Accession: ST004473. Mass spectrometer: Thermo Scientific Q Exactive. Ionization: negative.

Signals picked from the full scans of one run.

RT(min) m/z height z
17.01 240.890 4.7e4 -
17.01 130.040 4.5e4 -
17.01 402.847 4.4e4 -
17.02 276.950 3.9e5 -
17.02 142.975 3.6e5 -
17.02 260.880 3.0e5 -
17.02 240.973 2.2e5 -
17.02 342.883 2.1e5 -
17.02 326.852 2.0e5 -
17.02 274.961 1.5e5 -
17.02 180.952 1.4e5 -
17.02 362.912 1.3e5 -
17.02 256.921 1.1e5 -
17.02 304.889 1.1e5 -
17.02 296.959 9.3e4 -
17.02 366.844 8.3e4 -
17.02 320.920 7.6e4 -
17.02 206.911 5.7e4 -
17.02 262.819 4.7e4 -
17.02 149.024 3.7e4 -
17.03 100.986 3.8e5 -
17.03 140.962 3.5e5 -
17.03 310.878 2.5e5 -
17.03 134.973 2.1e5 -
17.03 264.934 1.4e5 -
17.03 396.909 1.1e5 -
17.03 386.873 8.2e4 -
17.03 288.896 7.3e4 -
17.03 136.962 5.8e4 -
17.03 478.912 5.7e4 -
17.03 338.969 4.8e4 -
17.03 266.914 4.1e4 -
17.03 78.981 3.9e4 -
17.03 470.855 3.5e4 -
17.03 440.860 3.4e4 -
17.04 336.971 3.4e5 -
17.04 408.855 1.0e5 -
17.04 498.845 5.2e4 -
17.04 284.898 5.1e4 -
17.04 402.923 3.8e4 -
